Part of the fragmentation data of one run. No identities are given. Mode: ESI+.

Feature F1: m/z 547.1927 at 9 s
233.0762	19
337.1045	100
338.1050	19
339.1111	4

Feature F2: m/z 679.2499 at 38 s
337.1036	47
338.1036	7
339.1092	2
365.1337	100
366.1395	18
367.1389	3

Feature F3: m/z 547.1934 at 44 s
233.0806	15
234.0784	3
337.1038	100
338.1072	20

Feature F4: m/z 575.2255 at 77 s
212.9364	5
233.0747	6
261.1066	46
262.1151	10
264.1104	6
331.0349	4
337.1055	68
338.0998	10
338.1236	15
352.8650	5
365.1327	100
366.1322	20
367.1407	5
379.9606	5
399.4801	6
428.0128	7
438.9392	8
483.5565	5
491.0256	5

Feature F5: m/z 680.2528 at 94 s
120.9846	1
133.1009	1
163.0793	1
197.0162	1
307.0976	1
337.1042	43
338.1076	8
365.0639	2
365.1352	100
366.1372	15
367.1409	5
368.1476	1
497.1092	1
508.9778	1

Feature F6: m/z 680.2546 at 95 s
233.0888	2
244.1026	2
322.9527	1
336.8675	1
337.1035	64
337.2086	1
338.1093	10
339.1111	3
365.1340	100
366.0905	1
366.1367	24
367.1418	4
368.1444	2
370.9968	2
413.1470	1
441.2292	1
455.0396	1
529.0315	1
530.1942	1
573.0604	1

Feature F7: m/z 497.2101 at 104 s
142.9413	5
146.9934	4
153.0512	6
163.0792	6
228.0169	4
235.0792	7
296.1673	6
325.8835	6
337.1080	100
338.1056	20
344.9214	6
344.9978	5
362.9499	7
365.1308	13
391.0274	4
394.8390	5
402.9674	5
404.9325	6
415.0424	5
460.7721	5
495.0888	6

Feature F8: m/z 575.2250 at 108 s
163.0736	11
179.0018	7
211.9987	7
233.0816	24
243.0984	6
261.1105	31
263.1285	6
276.0602	6
296.9066	6
310.9993	7
313.0549	5
337.1050	53
338.1007	21
339.1125	9
365.1351	100
366.1341	24
367.1456	7
395.9767	6
399.2464	6
452.9216	10
488.0210	5
528.8964	6
545.9384	5
568.9013	6

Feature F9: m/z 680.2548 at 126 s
233.0913	1
337.0349	1
337.1042	69
338.1053	9
338.1655	1
339.0549	1
339.1098	5
365.1357	100
366.1375	19
418.0742	1
451.2483	1
470.8874	1
519.0543	1
584.6914	1

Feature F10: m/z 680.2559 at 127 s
243.0924	1
258.1906	1
337.1022	45
338.1082	15
339.1000	1
341.1859	2
365.0759	1
365.1354	100
365.2999	1
366.1379	25
366.2302	1
367.1365	2
425.8936	1
438.0305	2
450.9694	1
482.9914	1

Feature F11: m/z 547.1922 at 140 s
149.0630	3
179.0009	3
226.0656	4
233.0782	14
263.0754	3
272.8251	3
282.8709	3
293.9747	5
304.8619	3
329.9932	6
337.1037	100
337.1639	5
338.1065	29
389.0378	3
407.0585	4
408.0536	3
424.9402	3
429.1933	3
454.9393	4
474.9807	4
481.0654	4
491.3057	3

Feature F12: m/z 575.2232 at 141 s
139.0430	9
149.0582	9
183.0928	5
184.0962	5
215.0258	5
233.0818	7
244.1029	7
261.1089	53
262.1096	15
268.0243	10
271.1455	6
304.0802	12
308.9662	6
337.0152	5
337.1044	92
338.1055	20
339.1088	5
353.0005	5
353.0361	5
357.0131	6
365.1360	100
365.9229	5
366.1398	37
385.1285	6
389.1230	10
392.0920	8
411.1042	6
416.9793	23
426.9840	6
430.9731	6
469.8062	8
476.7303	5
478.0626	9
479.1672	7
490.9508	7
559.5195	5

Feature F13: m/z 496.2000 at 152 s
155.0565	7
160.9494	6
183.0974	10
194.0563	7
197.0179	8
199.0607	9
215.0304	6
240.0765	7
241.0316	8
244.9625	7
258.0676	6
261.1140	14
271.0548	6
285.1150	10
321.9985	9
324.0088	8
328.0407	6
337.1022	100
338.1071	13
338.1720	6
340.1551	6
350.9670	8
362.9561	7
364.8738	6
372.3138	6
374.1449	9
384.8297	6
443.0078	10
451.1384	6

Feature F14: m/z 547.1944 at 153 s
146.0769	2
190.0730	2
197.0067	3
199.0620	2
233.0434	2
233.0773	14
234.0800	2
238.1662	2
259.0603	2
299.1584	2
302.8615	2
332.0649	2
336.8336	1
337.1042	100
338.1065	23
339.1119	4
340.9989	2
348.0111	2
364.6696	2
366.0250	2
373.0690	2
376.9237	3
386.0363	2
402.9776	2
407.0474	2
413.2184	2
428.0392	2
433.9719	2
442.3080	2
498.4884	2
544.8220	2

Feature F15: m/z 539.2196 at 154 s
125.0295	6
149.0635	7
191.0322	5
201.0648	3
223.1004	7
225.0727	5
225.1102	22
251.1225	6
278.8474	4
326.1078	4
336.9753	5
337.1039	100
338.1061	18
339.1115	5
340.2285	6
365.1477	3
367.1400	5
376.9523	4
383.0856	4
395.1019	5
404.8079	7
411.0670	8
418.0951	6
423.1287	5
427.1001	4
434.0882	3
441.1622	5
445.0979	4
461.4237	4
488.4772	4
497.0813	4
499.1068	4
523.1628	5
537.1343	4

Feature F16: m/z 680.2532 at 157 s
243.0973	1
337.0467	1
337.1030	55
338.1036	10
339.1017	2
365.1339	100
366.1386	31
367.1445	3
576.0626	1
669.3242	1

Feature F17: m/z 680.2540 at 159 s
337.1039	47
338.1071	9
365.0817	1
365.1338	100
366.1368	21
367.1426	3

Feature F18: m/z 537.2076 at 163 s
127.0860	3
153.0110	4
175.0358	7
184.1210	5
203.0569	4
209.0662	4
211.0285	4
223.0898	9
223.2017	4
224.0997	5
225.1109	30
229.0655	3
244.9563	3
249.0401	4
249.0934	4
267.0438	4
269.0272	4
280.8908	3
295.0562	3
300.8858	5
321.2060	3
325.1996	4
327.0375	3
333.0979	5
337.1015	100
338.1055	19
339.2423	3
356.1224	4
359.3747	7
371.0844	3
390.8455	3
406.4474	3
438.1790	3
445.2325	3
479.0613	4
535.2446	4

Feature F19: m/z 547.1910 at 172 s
131.0880	3
149.0579	3
164.0772	3
177.0628	2
207.1116	3
230.0630	3
233.0786	10
234.0874	4
235.0412	3
235.0880	4
250.9661	3
251.0914	4
256.9958	3
273.0565	3
284.9644	2
308.1345	3
325.1075	2
326.0391	3
333.0732	2
336.9470	3
337.1048	100
338.1050	21
339.1075	2
343.0366	2
349.0536	3
351.1091	2
359.0345	2
365.1171	3
378.0635	2
379.4650	3
383.9302	2
404.0866	3
416.1068	2
434.0750	3
451.9777	3
501.1422	3

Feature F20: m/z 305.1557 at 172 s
95.0471	4
97.0669	6
98.9776	4
123.0097	4
123.0409	5
123.0801	4
125.0575	4
133.0534	4
134.0115	5
135.0204	7
137.0566	11
145.0212	5
150.9798	4
152.0617	5
167.0348	5
167.0496	4
169.0661	7
172.0518	4
173.0518	6
179.9843	4
201.9921	4
202.0069	4
211.0676	4
212.9833	4
217.0735	4
235.0830	5
245.1096	4
247.0753	4
267.1616	4
267.2758	4
271.0347	4
275.0809	5
283.1169	5
287.1105	4
293.0511	4
305.1553	100

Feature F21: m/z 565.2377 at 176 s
121.0656	2
124.0415	2
139.0344	3
149.0628	6
163.0430	3
165.0832	3
181.0583	5
183.1191	2
185.0755	2
216.0298	2
227.1337	3
231.0949	3
251.1243	100
252.1292	9
253.1377	3
255.1097	3
256.1655	3
272.1260	2
280.1433	3
283.1420	2
289.0916	3
295.1273	3
315.0249	3
317.1190	3
318.1259	2
329.0717	2
337.1051	16
346.9752	3
347.0574	3
365.1373	14
366.1387	4
371.1464	2
413.1483	3
444.2538	2
469.0461	2
479.0794	6

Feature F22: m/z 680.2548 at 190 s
243.1030	1
337.1037	49
338.1054	10
339.1108	1
365.1352	100
366.1399	25
367.1404	4

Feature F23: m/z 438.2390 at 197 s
98.9753	16
105.0338	34
113.0574	15
121.0643	24
125.0578	21
137.0578	29
139.0386	23
152.9966	15
162.0291	17
167.0689	19
169.9829	15
175.0761	19
181.0381	28
182.1040	16
184.0755	19
185.0307	16
190.1263	29
197.0961	20
227.0664	15
232.1071	16
251.0879	18
251.1264	20
253.0983	24
258.0870	15
268.0563	19
285.0585	15
293.0523	18
307.0561	16
307.0913	18
315.0801	16
333.2503	21
339.2115	15
391.1974	21
392.1988	19
419.1815	16
438.2403	100

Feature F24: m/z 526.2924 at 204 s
121.0692	5
140.0284	6
149.0569	6
167.0659	5
181.0485	13
182.0524	7
189.0347	6
191.0247	5
198.0386	5
207.0948	10
211.0926	9
211.1217	5
221.0838	5
229.0709	6
255.0830	6
265.1420	12
267.1517	17
269.1433	8
271.1317	7
281.1260	13
283.1474	18
285.0622	8
303.1935	6
305.0849	6
311.1413	5
325.1589	5
334.1676	6
337.0989	48
338.1094	17
340.0103	5
363.0607	6
385.2076	5
385.2677	5
421.9979	5
493.2332	6
526.2889	100

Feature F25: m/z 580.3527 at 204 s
88.0472	3
95.0520	3
133.0874	7
147.0416	3
164.9200	3
177.0537	3
177.1001	3
195.0787	3
207.0262	4
207.0988	35
208.0987	8
219.0687	3
251.1303	4
253.1095	3
265.1405	57
266.1457	7
267.1214	6
267.1540	40
268.1592	7
269.1286	6
302.9097	3
320.0858	4
330.0228	3
337.1021	100
337.1679	3
338.1086	30
339.1110	5
339.1778	5
362.8571	3
365.1289	6
366.1453	5
367.1436	3
399.9951	4
411.2012	3
480.4794	5
523.3013	5

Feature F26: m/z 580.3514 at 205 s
89.0613	4
105.0387	4
128.9852	4
133.0831	8
163.0937	4
165.0885	4
183.0289	4
207.1020	17
208.1054	8
229.1124	4
239.0553	4
250.0353	4
263.1155	4
265.1057	6
265.1398	45
266.1429	6
267.1566	34
267.1915	4
279.9988	5
293.1361	5
294.0581	4
307.1437	5
312.1104	4
337.1013	100
337.1612	4
337.1997	4
338.1033	18
339.1028	5
347.0351	4
365.1338	18
366.1487	4
367.1356	6
411.1412	5
466.9566	4
470.3028	4
523.2712	4

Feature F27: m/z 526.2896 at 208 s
147.0405	9
151.0388	10
161.0611	11
165.0508	9
170.0823	10
175.0715	9
177.0433	10
181.0500	59
189.0408	10
191.0566	9
198.1036	10
201.0807	10
202.0902	9
220.0359	9
227.0711	9
249.1179	11
263.0677	9
265.1176	9
265.1408	10
266.1465	13
267.1543	21
268.1158	10
271.1002	10
272.1102	16
281.1368	40
282.1379	18
286.0438	9
296.1072	9
299.1167	12
323.1443	13
337.1029	49
338.1111	11
402.1306	9
403.6808	11
435.1376	10
526.2935	100

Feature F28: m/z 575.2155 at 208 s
103.0407	8
133.0836	9
144.0434	7
147.0783	7
150.0638	13
167.0718	7
173.0643	10
181.0535	8
187.0782	12
188.1162	8
209.1525	15
215.0792	7
232.1066	7
254.3056	7
261.0750	7
261.1092	17
263.1452	7
265.1415	11
267.1560	8
271.1346	8
275.0811	7
281.1416	7
283.1170	7
296.1337	9
337.1035	100
338.1032	25
339.2334	7
363.0842	7
365.1351	97
366.1385	16
369.0482	7
385.0343	7
387.1410	7
399.1193	10
539.0731	7
575.2073	95

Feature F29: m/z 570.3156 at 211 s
181.0507	7
219.0970	3
233.1216	3
237.1092	3
249.1101	39
250.1134	9
337.1111	3
570.3168	100

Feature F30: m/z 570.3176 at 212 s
99.0811	2
125.0639	2
128.0620	2
149.0600	3
163.0269	3
175.0757	3
181.0505	6
187.0753	5
195.0544	2
219.0994	3
221.0812	2
221.1171	3
229.0749	2
231.1095	2
233.1175	5
237.1083	2
249.1108	100
250.1127	11
250.1404	4
251.1285	3
254.1208	2
265.0589	2
267.1528	3
311.1118	2
323.1389	3
325.2051	2
327.0632	3
327.0925	2
337.1070	4
348.1903	3
351.0395	2
351.2025	2
401.1640	2
406.0963	3
567.2910	2
570.3155	78

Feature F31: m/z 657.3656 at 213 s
127.0380	5
149.0614	3
165.0988	4
170.0628	3
181.0487	7
195.1020	3
205.0740	3
229.0776	4
249.1119	9
251.9673	4
265.1378	6
271.0866	3
311.1419	5
313.1587	6
317.1426	4
337.1024	9
338.1092	5
342.0916	5
342.1629	3
346.0806	4
369.2214	8
371.1434	4
376.1341	3
382.1276	3
383.1506	4
383.2018	5
407.1770	4
417.0732	3
418.0689	3
437.0654	5
450.0404	3
467.7370	3
506.5882	4
655.1542	4
655.3539	3
657.3618	100

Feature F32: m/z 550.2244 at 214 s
137.0584	5
139.0277	4
153.0879	4
159.0798	8
163.0723	4
175.0775	4
211.1101	4
226.0763	5
233.0755	4
234.0767	4
237.0303	4
249.1164	9
251.0956	4
251.1165	4
267.1563	14
267.1914	4
268.0778	7
291.0581	4
291.1137	6
295.1568	6
297.0328	4
307.1150	6
308.1584	4
325.2000	4
331.0776	4
337.1033	100
338.1062	31
340.1142	4
361.0963	5
362.0204	5
365.1333	9
398.0960	4
407.0593	4
434.0326	4
445.9772	4
544.2150	5

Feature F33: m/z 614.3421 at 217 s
125.0581	4
137.0592	7
151.0391	6
160.0406	5
163.0719	7
167.0663	7
181.0501	17
199.0541	8
219.1006	7
228.0921	6
235.0846	5
249.1102	33
250.1181	5
267.1561	12
268.1584	16
269.1594	4
270.1274	5
296.0758	5
296.0926	6
297.1661	6
299.0825	5
315.1115	5
325.0842	7
337.0997	8
365.1346	10
369.2027	5
371.0569	4
373.0677	4
401.9781	5
410.1798	5
417.1556	10
469.0474	6
517.1957	5
594.1467	6
612.3232	4
614.3417	100

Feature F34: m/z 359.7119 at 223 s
99.0467	3
102.0659	3
105.0339	54
106.0329	3
123.0140	2
127.0361	3
133.0353	2
133.0852	11
151.0752	2
160.0655	2
160.9901	2
161.0694	2
163.0746	100
164.0771	7
177.1114	4
178.9985	3
181.0476	20
182.0526	6
192.1093	2
197.0154	5
197.1170	3
207.0974	3
214.0803	3
215.0191	21
217.1005	4
226.0889	2
227.1151	3
233.0671	3
251.0660	3
256.0574	3
259.0845	5
262.1226	3
277.0918	5
287.1435	2
337.1738	8
337.6707	3

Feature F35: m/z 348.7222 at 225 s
107.0385	9
107.0855	9
108.0593	11
109.0659	8
114.0366	11
125.0984	7
128.0415	10
149.0598	11
150.0648	9
151.0930	8
153.0867	8
156.0979	7
160.0418	100
160.9909	9
161.0965	12
167.0654	16
171.0484	8
178.0388	8
179.0665	9
181.0507	10
184.0646	7
195.0969	9
209.1202	9
211.0743	10
220.1019	8
239.0901	9
252.9320	8
255.0530	8
261.1230	8
263.1133	10
269.0878	9
280.0447	8
313.1487	12
325.3920	9
331.6693	8
346.1519	8

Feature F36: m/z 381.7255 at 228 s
80.0523	21
89.0610	37
95.0864	25
105.0344	42
109.0653	23
119.0892	24
133.0837	87
149.0593	63
158.9953	26
167.0718	56
175.0429	24
177.1115	44
181.0808	29
195.0189	32
195.0996	34
209.1189	44
210.0630	22
215.0602	33
216.0480	21
217.1179	21
221.1142	23
222.0718	24
231.0839	27
240.0835	100
241.0867	23
246.0933	20
251.0768	23
260.0786	28
262.1189	23
267.0356	22
284.1389	24
297.0828	21
311.0780	32
314.1064	21
349.1797	23

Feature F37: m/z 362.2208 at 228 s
87.0441	3
95.0865	5
98.0597	3
105.0341	61
106.0364	4
107.0434	3
117.0831	4
133.0324	3
159.0874	3
160.9951	4
163.0750	100
163.1104	6
164.0771	12
167.0708	6
178.9986	3
181.0535	5
182.1545	4
184.0632	3
188.9936	3
197.1148	5
199.0441	4
205.1222	3
206.1136	3
215.0189	3
231.0522	4
238.0766	3
239.0298	3
243.1034	4
250.1925	3
256.0816	4
268.0596	3
290.1300	4
321.1187	5
339.0031	6
343.9633	3
345.1344	3

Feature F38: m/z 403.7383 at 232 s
89.0615	8
105.0336	9
107.0916	6
125.1141	5
149.0613	6
150.0289	6
163.0799	5
167.0677	15
177.1175	6
181.0494	14
185.0308	7
195.0560	5
198.0566	6
205.0832	5
221.1330	8
223.0546	5
227.0843	9
232.1165	6
235.1315	5
239.1430	7
246.0693	8
248.0842	7
259.0963	5
272.1495	100
272.2771	5
273.1486	7
277.0929	8
278.1114	6
293.1236	10
295.0822	5
330.1061	6
331.1033	7
355.1644	6
362.9807	6
368.1254	11
381.1943	5

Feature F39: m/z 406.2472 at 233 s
87.0434	3
89.0574	6
90.0640	3
105.0352	5
124.0527	2
133.0858	15
153.0905	2
165.0899	3
167.0669	4
173.0714	6
174.0734	3
177.0931	3
183.0961	4
192.0785	3
194.0841	3
194.1251	3
197.0771	3
215.0678	3
219.1265	3
224.1360	3
235.0917	5
248.1135	4
255.0920	2
267.0447	3
267.0763	3
268.1160	3
272.1503	100
273.1539	24
319.1352	3
339.1244	3
345.1219	3
348.1029	3
377.1279	3
379.1548	3
389.1865	4
404.1849	6

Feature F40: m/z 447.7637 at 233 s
87.0435	62
89.0602	99
93.0744	38
133.0856	92
134.0494	34
145.0941	33
166.0933	48
168.0733	29
177.1110	100
179.0677	43
180.0496	32
191.0242	31
195.1297	28
205.0248	31
207.0631	28
218.1016	26
225.1486	36
227.1260	36
239.1522	26
247.0983	29
277.0737	30
283.1727	40
293.1182	30
307.1411	33
321.1204	30
341.0675	31
407.0562	35
417.7308	39
441.1874	26
445.1387	31
445.1785	87
446.1922	61

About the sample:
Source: Homo sapiens
Acquired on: maXis
Study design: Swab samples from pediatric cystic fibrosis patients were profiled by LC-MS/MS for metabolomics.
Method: maXis LC-MS/MS
Clinical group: pediatric cystic fibrosis
Dataset: Pediatric CF samples
Tags: Cystic fibrosis, pediatric
